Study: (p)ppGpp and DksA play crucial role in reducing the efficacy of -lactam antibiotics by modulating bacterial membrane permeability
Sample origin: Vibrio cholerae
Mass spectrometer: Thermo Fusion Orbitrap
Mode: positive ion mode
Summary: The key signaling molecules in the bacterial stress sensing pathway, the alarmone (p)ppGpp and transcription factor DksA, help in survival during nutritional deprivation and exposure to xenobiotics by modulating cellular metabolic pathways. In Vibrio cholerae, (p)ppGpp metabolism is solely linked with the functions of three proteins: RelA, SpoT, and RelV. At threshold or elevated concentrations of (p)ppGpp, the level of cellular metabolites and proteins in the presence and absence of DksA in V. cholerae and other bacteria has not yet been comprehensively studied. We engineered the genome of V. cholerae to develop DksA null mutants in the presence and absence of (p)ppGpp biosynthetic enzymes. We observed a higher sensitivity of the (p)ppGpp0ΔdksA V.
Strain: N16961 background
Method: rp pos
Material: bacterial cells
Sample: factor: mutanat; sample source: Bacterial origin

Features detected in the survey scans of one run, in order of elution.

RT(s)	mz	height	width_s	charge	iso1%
229	120.9809	1.5e4	19	-	-
229	149.1179	1.2e4	12	-	-
229	527.1427	1.1e4	11	-	-
229	323.0986	7.3e3	11	-	-
229	118.0500	5.2e3	133	-	-
229	161.1173	4.6e3	43	-	-
229	143.9969	4.3e3	11	-	-
229	478.1469	3.9e3	12	-	-
229	118.0945	3.9e3	35	-	-
229	292.2201	3.2e3	9	-	-
229	189.1638	3.0e3	28	-	-
231	181.9872	1.2e4	207	-	-
231	183.1016	1.2e4	39	-	-
231	166.0944	4.1e3	21	-	-
231	376.2597	3.6e3	14	-	-
233	171.0628	3.1e4	5	-	-
233	131.0704	7.8e3	21	-	-
233	180.1019	4.0e3	14	-	-
235	141.0908	8.8e3	12	-	-
235	469.0990	5.1e3	156	-	-
236	219.1339	2.8e4	11	-	-
236	322.0549	2.8e4	7	-	-
236	368.0516	1.6e4	7	-	-
236	271.2268	1.5e4	521	-	-
236	476.1877	1.3e4	14	-	-
236	391.0587	1.0e4	7	-	-
236	299.1264	5.4e3	66	-	-
236	237.1837	4.8e3	71	-	-
236	179.1064	4.5e3	21	-	-
238	464.1434	1.1e4	172	-	-
238	361.1718	5.3e3	11	-	-
238	115.0388	4.7e3	11	-	-
238	241.9540	4.5e3	37	-	-
238	267.2320	3.6e3	46	-	-
240	902.1720	3.0e4	14	-	-
240	387.1221	2.6e4	11	-	-
240	924.1541	1.4e4	12	-	-
240	195.1380	5.4e3	181	-	-
240	163.0182	5.2e3	19	-	-
240	252.1887	4.0e3	64	-	-
240	93.0128	3.9e3	18	-	-
240	227.1643	3.8e3	14	-	-
240	201.1122	3.2e3	19	-	-
242	606.1774	1.2e4	11	-	-
242	141.0910	1.2e4	19	-	-
242	616.6668	8.8e3	11	-	-
242	147.0139	7.4e3	128	-	-
242	213.1486	5.2e3	57	-	-
242	198.0373	3.9e3	16	-	-
244	391.1095	2.5e4	7	-	-
244	316.1868	1.7e4	5	-	-
244	405.1246	9.0e3	83	-	-
244	276.1191	7.7e3	14	-	-
244	86.0602	7.5e3	110	-	-
244	76.0395	6.0e3	246	-	-
244	116.0166	5.4e3	34	-	-
244	278.1832	5.1e3	21	-	-
245	151.0966	2.0e4	9	-	-
245	320.2068	1.6e4	9	-	-
245	189.1234	8.5e3	12	-	-
245	171.1016	7.3e3	260	-	-
245	455.4072	6.4e3	19	-	-
245	383.1678	4.8e3	23	-	-
245	137.0296	4.5e3	51	-	-
245	431.0680	3.1e3	9	-	-
245	203.1278	3.1e3	14	-	-
247	376.1012	2.4e4	9	-	-
247	480.1285	1.6e4	12	-	-
247	468.1016	1.1e4	28	-	-
247	217.1071	7.0e3	46	-	-
247	313.2739	6.6e3	32	-	-
247	241.1799	4.4e3	23	-	-
247	617.1979	3.2e3	12	-	-
247	251.2007	3.0e3	18	-	-
249	195.1232	1.5e4	9	-	-
249	218.2196	5.0e3	39	-	-
249	255.1956	4.4e3	25	-	-
251	246.2063	1.7e4	12	-	-
251	184.0944	1.1e4	11	-	-
251	163.1482	5.3e3	119	-	-
251	479.1432	5.2e3	18	-	-
251	115.0389	5.0e3	14	-	-
251	155.0703	4.6e3	19	-	-
251	203.1067	4.4e3	43	-	-
251	129.0659	4.2e3	57	-	-
251	151.9747	3.9e3	16	-	-
251	321.3194	3.8e3	19	-	-
252	121.0077	2.5e4	365	-	-
252	149.0233	1.7e4	223	-	-
252	235.2462	7.5e3	253	-	-
252	222.1125	6.3e3	32	-	-
252	449.1216	5.0e3	16	-	-
252	128.1071	4.8e3	25	-	-
252	241.2050	4.4e3	18	-	-
252	236.2091	3.9e3	11	-	-
252	122.0894	3.5e3	11	-	-
254	486.0633	3.2e4	9	-	-
254	375.2238	1.5e4	7	-	-
254	508.0451	1.3e4	11	-	-
254	227.0638	1.1e4	19	-	-
254	601.6616	1.1e4	12	-	-
254	502.0284	7.2e3	7	-	-
254	348.0704	5.2e3	51	-	-
254	285.2426	3.9e3	16	-	-
256	590.6704	2.2e4	7	-	-
256	185.0057	4.6e3	18	-	-
258	524.6600	1.9e4	5	-	-
258	244.1114	9.6e3	9	-	-
258	345.2133	9.3e3	9	-	-
258	376.1715	8.8e3	14	-	-
258	356.1202	8.1e3	28	-	-
258	205.0819	7.0e3	25	-	-
258	444.0674	6.4e3	9	-	-
258	257.1359	3.2e3	9	-	-
259	808.3572	2.4e4	5	-	-
259	208.1332	1.2e4	19	-	-
259	635.1259	1.1e4	7	-	-
259	649.6249	1.0e4	16	-	-
259	646.6193	9.9e3	11	-	-
259	393.0833	9.1e3	383	-	-
261	638.6343	2.4e4	7	-	-
261	635.6270	2.1e4	7	2	42
261	620.6483	2.0e4	12	-	-
261	628.1450	1.2e4	9	-	-
261	183.1015	9.3e3	12	-	-
261	639.1354	9.2e3	9	-	-
261	193.1223	4.3e3	37	-	-
263	376.6461	1.2e4	9	-	-
263	186.0761	1.2e4	7	-	-
263	129.0546	6.2e3	35	-	-
263	223.1604	4.5e3	39	-	-
263	149.0961	4.4e3	23	-	-
263	394.3471	4.0e3	32	-	-
265	127.0391	3.3e4	7	-	-
265	215.1390	1.1e4	12	-	-
265	673.1634	1.0e4	9	-	-
265	192.1383	7.7e3	23	-	-
267	586.1884	1.8e4	14	2	57
267	597.1792	7.3e3	25	-	-
267	348.1595	5.5e3	46	-	-
267	137.0597	4.7e3	41	-	-
268	282.2792	4.7e3	78	-	-
268	277.2487	3.6e3	12	-	-
270	100.0758	1.5e4	18	-	-
270	225.1851	6.3e3	234	-	-
272	212.0529	1.5e4	16	-	-
272	144.0656	1.5e4	103	-	-
272	403.2301	1.1e4	11	-	-
272	183.1014	9.6e3	9	-	-
272	190.0710	4.7e3	27	-	-
272	203.1067	4.3e3	18	-	-
272	113.0190	3.9e3	14	-	-
272	145.0860	3.8e3	30	-	-
274	298.1146	2.4e4	7	-	-
274	768.1227	1.6e4	18	-	-
274	286.1763	8.8e3	7	-	-
274	195.1227	6.2e3	23	-	-
274	265.2526	5.4e3	37	-	-
274	243.2319	5.3e3	58	-	-
274	141.0659	4.7e3	14	-	-
274	598.1674	4.5e3	11	-	-
274	173.1537	3.3e3	19	-	-
275	131.0704	4.8e3	67	-	-
275	222.1125	3.9e3	11	-	-
275	206.0668	3.5e3	35	-	-
275	216.1288	2.9e3	14	-	-
277	362.1923	2.3e4	7	-	-
277	318.2025	1.9e4	7	-	-
277	452.1335	1.3e4	7	-	-
277	141.0911	1.2e4	43	-	-
277	161.9814	6.7e3	200	-	-
277	159.1129	4.6e3	25	-	-
279	442.0950	1.6e4	7	-	-
279	547.1647	1.1e4	7	-	-
279	183.1014	1.0e4	21	-	-
279	449.1218	5.9e3	28	-	-
279	128.1071	4.4e3	37	-	-
279	411.0207	4.1e3	7	-	-
281	748.2536	1.4e4	7	-	-
281	100.1122	4.7e3	124	-	-
281	229.1799	4.7e3	99	-	-
281	213.2214	4.7e3	44	-	-
281	163.0182	4.1e3	16	-	-
281	167.0679	3.9e3	11	-	-
281	172.1414	3.5e3	28	-	-
284	278.1833	2.6e3	9	-	-
286	679.2205	1.2e4	7	-	-
286	283.1265	8.5e3	11	-	-
286	195.1226	5.5e3	11	-	-
286	169.0860	5.4e3	214	-	-
288	537.0992	2.9e4	11	2	42
288	115.0388	1.1e4	25	-	-
288	548.0906	9.2e3	14	-	-
288	563.5549	8.2e3	30	2	72
288	357.0671	4.8e3	39	-	-
288	252.1887	4.6e3	19	-	-
288	141.0659	4.6e3	9	-	-
288	253.2526	4.3e3	9	-	-
288	243.1956	4.0e3	12	-	-
288	383.1677	3.5e3	12	-	-
290	260.1605	2.6e4	7	-	-
290	187.0714	1.6e4	19	-	-
290	269.1497	1.3e4	11	-	-
290	72.0445	8.1e3	305	-	-
290	222.1489	6.8e3	11	-	-
290	129.0546	6.4e3	18	-	-
290	205.1224	5.4e3	43	-	-
290	136.0757	5.2e3	30	-	-
290	207.1592	4.8e3	14	-	-
290	137.0598	4.5e3	39	-	-
290	559.0813	4.4e3	7	-	-
290	161.1173	3.8e3	18	-	-
291	215.0663	2.8e4	18	-	-
291	250.1034	2.5e4	19	-	-
291	271.0327	1.5e4	19	-	-
291	280.9936	9.4e3	199	-	-
291	318.1661	8.5e3	12	-	-
291	304.1867	8.2e3	12	-	-
291	117.1023	4.7e3	16	-	-
291	281.0513	4.4e3	50	-	-
291	298.0862	3.7e3	23	-	-
291	293.2881	3.3e3	19	-	-
291	305.2517	3.2e3	18	-	-
293	139.0754	1.9e4	271	-	-
293	348.1594	6.7e3	9	-	-
293	242.2195	5.3e3	41	-	-
293	464.1311	5.2e3	25	-	-
293	281.2476	4.9e3	34	-	-
293	279.2724	4.6e3	25	-	-
293	173.0804	3.7e3	19	-	-
295	165.0910	1.9e4	19	-	-
295	231.0839	6.6e3	9	-	-
295	191.1795	4.1e3	25	-	-
295	142.1672	4.0e3	19	-	-
297	497.1162	3.1e4	7	2	30
297	123.0442	1.9e4	11	-	-
297	183.0650	1.5e4	11	-	-
297	508.1073	6.9e3	7	-	-
298	247.1290	1.1e4	11	-	-
298	516.6629	5.6e3	11	-	-
298	141.0547	4.0e3	23	-	-
298	177.9925	3.9e3	19	-	-
298	185.0800	3.7e3	37	-	-
298	235.1905	3.7e3	14	-	-
298	225.1487	3.4e3	19	-	-
300	167.0131	3.0e4	261	-	-
300	521.3355	2.9e4	5	-	-
300	203.0162	8.3e3	204	-	-
300	203.1642	5.5e3	184	-	-
300	302.1446	4.5e3	25	-	-
300	227.1643	4.2e3	30	-	-
300	153.0071	3.6e3	9	-	-
300	237.1467	3.0e3	9	-	-
300	163.0182	2.9e3	23	-	-
302	332.1817	3.0e4	11	-	-
302	162.9914	2.8e4	92	-	-
302	333.1853	1.7e4	262	-	-
302	141.0910	1.3e4	11	-	-
302	86.0602	5.8e3	25	-	-
302	165.1387	5.3e3	51	-	-
302	104.0708	3.9e3	14	-	-
304	456.0461	2.7e4	9	-	-
304	474.1180	2.7e4	11	-	-
304	165.0910	1.9e4	23	-	-
304	237.2213	1.0e4	436	-	-
304	300.1919	8.4e3	11	-	-
304	430.0889	5.6e3	30	-	-
304	168.0080	5.0e3	19	-	-
304	185.0421	4.4e3	32	-	-
304	341.2666	4.3e3	41	-	-
304	139.0503	3.8e3	37	-	-
304	195.0999	3.5e3	21	-	-
304	212.0529	3.3e3	16	-	-
304	119.0704	3.1e3	23	-	-
304	239.0950	3.0e3	12	-	-
306	167.1067	1.3e4	80	-	-
306	359.2108	4.7e3	25	-	-
306	149.0962	4.2e3	25	-	-
306	116.0166	3.8e3	9	-	-
306	136.1203	2.9e3	11	-	-
307	203.1278	4.3e3	50	-	-
307	237.1853	3.3e3	18	-	-
309	285.2173	5.2e3	16	-	-
309	373.0807	3.6e3	18	-	-
309	143.9969	3.3e3	23	-	-
311	581.7597	1.2e4	9	-	-
311	187.0965	5.3e3	53	-	-
311	129.0544	5.2e3	19	-	-
311	146.0812	4.9e3	28	-	-
313	315.1553	5.8e3	7	-	-
313	203.1067	4.1e3	25	-	-
313	197.1172	3.6e3	12	-	-
313	277.2486	3.5e3	23	-	-
314	183.1016	1.1e4	35	-	-
314	141.0909	1.1e4	12	-	-
314	173.0288	6.7e3	64	-	-
314	217.1070	6.7e3	41	-	-
314	227.2370	5.8e3	60	-	-
314	255.1955	5.1e3	18	-	-
314	167.0555	4.6e3	27	-	-
314	298.0861	4.0e3	12	-	-
314	218.1832	3.4e3	19	-	-
316	376.6160	3.3e4	7	-	-
316	384.5984	1.4e4	5	-	-
316	774.2070	1.4e4	7	-	-
316	377.6041	8.9e3	7	-	-
316	356.0696	5.6e3	11	-	-
316	784.1612	5.1e3	7	-	-
316	223.0959	3.7e3	25	-	-
318	293.1496	1.1e4	7	-	-
318	300.1918	1.0e4	7	-	-
318	345.0430	6.6e3	23	-	-
318	160.0968	4.9e3	41	-	-
318	213.1486	4.6e3	64	-	-
318	185.0057	4.6e3	16	-	-
318	263.2493	4.3e3	19	-	-
320	372.1059	1.4e4	99	-	-
320	339.2391	1.3e4	9	-	-
320	265.1960	1.2e4	11	-	-
320	129.0659	5.9e3	18	-	-
320	163.1118	5.6e3	112	-	-
320	113.0190	4.4e3	16	-	-
320	104.0707	4.1e3	14	-	-
320	164.1363	3.9e3	23	-	-
320	278.1833	3.5e3	19	-	-
321	162.9914	2.7e4	12	-	-
321	810.1332	8.1e3	25	-	-
321	129.0545	6.3e3	11	-	-
321	205.1223	4.5e3	48	-	-
321	137.0594	4.3e3	32	-	-
321	159.1129	3.7e3	19	-	-
321	222.1125	3.7e3	21	-	-
321	178.0355	3.1e3	12	-	-
323	113.0598	1.6e4	406	-	-
323	153.0523	1.6e4	9	-	-
323	253.2526	4.3e3	28	-	-
323	119.0704	4.2e3	18	-	-
323	432.0262	4.0e3	9	-	-
323	299.1983	3.9e3	16	-	-
323	207.1591	3.4e3	20	-	-
325	294.1449	2.1e4	7	-	-
325	139.0754	1.6e4	16	-	-
325	171.1016	6.1e3	48	-	-
325	332.2181	5.8e3	7	-	-
325	284.9286	4.1e3	19	-	-
325	100.0394	3.7e3	16	-	-
325	167.0684	3.6e3	21	-	-
327	141.0910	1.4e4	46	-	-
327	135.0233	8.2e3	137	-	-
327	265.2527	5.0e3	34	-	-
327	199.0952	4.0e3	14	-	-
329	231.1704	2.4e4	5	-	-
329	153.0339	1.9e4	204	-	-
329	129.0545	5.5e3	11	-	-
329	159.0652	5.2e3	137	-	-
329	145.0860	3.9e3	30	-	-
329	137.0296	3.9e3	55	-	-
329	173.0792	3.8e3	27	-	-
330	181.0288	1.5e4	188	-	-
330	215.1642	1.3e4	259	-	-
330	585.3750	1.2e4	7	-	-
330	141.0660	3.9e3	12	-	-
330	193.0287	3.7e3	30	-	-
330	116.0165	3.7e3	16	-	-
330	95.0605	3.4e3	11	-	-
330	617.1976	3.3e3	50	-	-
332	750.2094	2.7e4	7	1	24
332	256.1755	2.5e4	7	-	-
332	560.0694	1.6e4	11	-	-
332	229.1799	5.7e3	76	-	-
334	365.1191	1.0e4	7	-	-
334	118.0500	5.0e3	30	-	-
334	117.1023	4.1e3	18	-	-
334	164.9800	3.2e3	9	-	-
334	93.0128	3.1e3	23	-	-
336	86.1047	4.6e3	18	-	-
336	203.1431	3.5e3	11	-	-
337	198.9849	2.1e4	239	-	-
337	183.1015	1.1e4	21	-	-
337	86.0602	5.8e3	163	-	-
337	217.0319	4.9e3	36	-	-
337	229.2163	4.0e3	13	-	-
337	257.2111	3.4e3	13	-	-
339	174.0220	2.5e4	13	-	-
339	231.0435	2.3e4	7	-	-
339	196.0039	1.5e4	9	-	-
339	269.2115	1.3e4	307	-	-
339	253.0254	8.9e3	7	-	-
339	217.1070	7.9e3	27	-	-
339	185.0805	7.8e3	16	-	-
339	384.7722	5.8e3	20	-	-
339	307.1905	5.5e3	176	-	-
339	189.1638	4.6e3	16	-	-
341	181.1587	9.9e3	464	-	-
341	455.4072	7.4e3	216	-	-
341	173.0789	6.4e3	161	-	-
341	241.2048	6.3e3	106	-	-
341	392.2877	5.6e3	23	-	-
341	608.6693	5.3e3	21	-	-
341	251.2007	5.2e3	41	-	-
